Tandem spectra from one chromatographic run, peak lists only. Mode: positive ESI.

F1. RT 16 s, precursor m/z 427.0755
        mz  rel. int.
---------------------
    98.975         13
   158.997         19
   170.997         26
   189.007         19
   201.007         33
   219.018         28
   243.017         23
   261.028        100
   279.038         69
   321.049         31

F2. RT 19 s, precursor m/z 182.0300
        mz  rel. int.
---------------------
    72.937         16
   105.963         10
   113.964         32
   116.966         15
   130.982         13
   131.974         13
   141.958         11
   144.997          9
   159.013        100
   159.970         13

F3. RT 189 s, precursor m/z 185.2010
        mz  rel. int.
---------------------
    84.960        100
   102.970         20
   116.972          3
   120.965          9
   120.980          3
   125.986          9
   129.138          7
   143.997         17
   162.007         11
   185.201         99

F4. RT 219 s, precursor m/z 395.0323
        mz  rel. int.
---------------------
   112.012          6
   162.888          5
   355.045         29
   367.039         90
   385.049        100

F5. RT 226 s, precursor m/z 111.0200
        mz  rel. int.
---------------------
    70.942         22
    70.958         11
    77.999          9
    87.004        100
    88.004         58
    88.953          4
    88.968          9
    89.002         10
    96.009          9
    97.010         33

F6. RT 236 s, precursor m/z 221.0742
        mz  rel. int.
---------------------
    90.976         23
    97.991          2
   113.095          3
   116.002          3
   156.970          4
   177.048         10
   178.124          4
   221.074        100

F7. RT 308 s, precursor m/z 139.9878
        mz  rel. int.
---------------------
    56.965         20
    57.935         17
    72.937          3
    74.097         33
    98.961         10
   116.972        100
   139.988          6

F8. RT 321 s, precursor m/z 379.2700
        mz  rel. int.
---------------------
    57.070         41
    58.074         17
   210.132         12
   211.134         10
   293.206          8
   294.207         11
   295.189         18
   303.188         19
   304.191         39
   379.268        100

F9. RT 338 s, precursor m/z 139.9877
        mz  rel. int.
---------------------
    56.965         12
    57.935         16
    74.097         23
    98.961          8
   116.972        100
   139.988          5

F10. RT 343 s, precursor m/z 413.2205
        mz  rel. int.
---------------------
    57.070         58
    58.074          4
   146.159          3
   328.159         13
   338.144         22
   339.148         13
   413.220        100

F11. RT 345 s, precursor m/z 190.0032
        mz  rel. int.
---------------------
    63.041          6
    74.912          6
   105.963         14
   130.967          8
   148.977         53
   149.024         36
   166.987        100
   190.003         10

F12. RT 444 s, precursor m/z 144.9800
        mz  rel. int.
---------------------
    62.929         19
   103.956         12
   121.966        100
   144.982          5

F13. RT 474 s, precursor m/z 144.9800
        mz  rel. int.
---------------------
    62.929         19
   103.956         12
   121.966        100
   144.982          5

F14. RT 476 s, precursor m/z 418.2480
        mz  rel. int.
---------------------
    64.978          4
   109.071          5
   135.131          4
   297.028          4
   319.744          4
   387.399          4
   397.337          4
   403.224        100
   404.228         15
   418.248         78

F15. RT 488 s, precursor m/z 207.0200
        mz  rel. int.
---------------------
   115.964        100
   116.972          5
   133.975         30
   156.991          5
   165.991          8
   184.001         12

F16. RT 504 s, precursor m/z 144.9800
        mz  rel. int.
---------------------
    62.929         19
   103.955         13
   121.966        100
   144.982          6

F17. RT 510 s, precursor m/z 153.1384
        mz  rel. int.
---------------------
    71.941         22
    88.004         20
    89.002         75
    97.009         11
    98.007         31
   100.014         18
   101.011         19
   112.967         27
   117.960         15
   153.139        100

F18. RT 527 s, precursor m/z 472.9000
        mz  rel. int.
---------------------
    64.978        100
    90.977          7
   184.890         25
   200.952         80
   261.738          7
   294.298          6
   388.790          6
   429.256          7

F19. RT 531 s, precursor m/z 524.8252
        mz  rel. int.
---------------------
   184.889        100
   205.921          6
   252.877         77
   253.875          7
   265.105          6
   320.863         28
   409.429          6
   494.528          6
   502.093          6

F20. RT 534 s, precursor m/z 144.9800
        mz  rel. int.
---------------------
    62.929         19
   103.955         14
   121.966        100
   144.982          5

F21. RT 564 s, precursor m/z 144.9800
        mz  rel. int.
---------------------
    62.929         18
   103.955         13
   121.966        100
   144.982          6

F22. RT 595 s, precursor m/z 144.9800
        mz  rel. int.
---------------------
    62.929         18
   103.955         12
   121.966        100
   144.982          6

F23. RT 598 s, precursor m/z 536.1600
        mz  rel. int.
---------------------
    73.047         13
    91.057         23
   149.045         21
   167.055         41
   239.095          8
   281.051         11
   299.061        100
   300.062         11
   344.977         13
   359.029          9

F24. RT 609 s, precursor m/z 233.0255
        mz  rel. int.
---------------------
    87.972          9
    87.977         61
   104.008        100
   147.014         43
   187.883         10
   193.013         11
   199.182          7

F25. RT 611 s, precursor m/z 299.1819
        mz  rel. int.
---------------------
    55.910          6
    56.020          6
    90.976         12
   107.885          7
   162.998         12
   299.182        100

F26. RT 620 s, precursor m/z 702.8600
        mz  rel. int.
---------------------
    90.977         70
   130.826          7
   158.964         88
   174.943          7
   209.219          7
   226.952        100
   252.752          7
   362.928         14
   372.233          8
   537.086          7

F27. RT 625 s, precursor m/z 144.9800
        mz  rel. int.
---------------------
    62.929         18
   103.955         13
   121.966        100
   144.982          5

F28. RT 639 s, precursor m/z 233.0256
        mz  rel. int.
---------------------
    87.977         58
   104.008        100
   105.004          9
   147.014         22
   217.244          6

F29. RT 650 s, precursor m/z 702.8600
        mz  rel. int.
---------------------
    90.977         65
   158.964         63
   197.975          6
   226.951        100
   253.811          7
   362.928         10
   619.929          8

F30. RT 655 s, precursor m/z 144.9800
        mz  rel. int.
---------------------
    62.929         19
   103.956         13
   121.966        100
   144.982          5

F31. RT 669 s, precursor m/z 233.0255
        mz  rel. int.
---------------------
    87.977         57
   104.008        100
   107.910          5
   147.014         13
   210.900          7

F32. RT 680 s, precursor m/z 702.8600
        mz  rel. int.
---------------------
    81.019          5
    84.061          5
    90.977         58
   138.985          5
   158.965         51
   222.245          6
   226.952        100
   362.926          8
   575.876          6
   646.972          6

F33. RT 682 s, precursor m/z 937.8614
        mz  rel. int.
---------------------
   198.992          7
   213.006         28
   214.986         27
   229.002        100
   232.997         24
   247.012         28
   248.989          6
   309.813          6
   775.471          7
   899.605          7

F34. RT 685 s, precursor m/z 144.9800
        mz  rel. int.
---------------------
    62.929         19
   103.955         13
   121.966        100
   144.982          6

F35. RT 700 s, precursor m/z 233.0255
        mz  rel. int.
---------------------
    62.982          5
    87.977         52
   104.008        100
   105.003         11
   147.014         31

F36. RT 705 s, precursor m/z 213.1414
        mz  rel. int.
---------------------
    97.101          1
   129.048         27
   131.027          8
   145.043         39
   147.022          2
   179.100          6
   195.131         26
   197.110          9
   213.142        100

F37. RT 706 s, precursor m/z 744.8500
        mz  rel. int.
---------------------
    64.978         56
    90.977          7
   158.965          5
   200.952        100
   226.951          6
   336.927         25
   404.914          6

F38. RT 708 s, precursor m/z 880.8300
        mz  rel. int.
---------------------
    64.978         42
    90.977         14
   158.964          3
   200.952        100
   226.952         13
   336.926         24
   404.915          8

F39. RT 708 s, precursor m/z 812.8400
        mz  rel. int.
---------------------
    64.978         51
    90.977          8
   158.964          8
   200.952        100
   226.951         10
   336.927         22

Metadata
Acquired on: Q Exactive
Run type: blank
Title: ONR Primary - Rat - fecal
MassIVE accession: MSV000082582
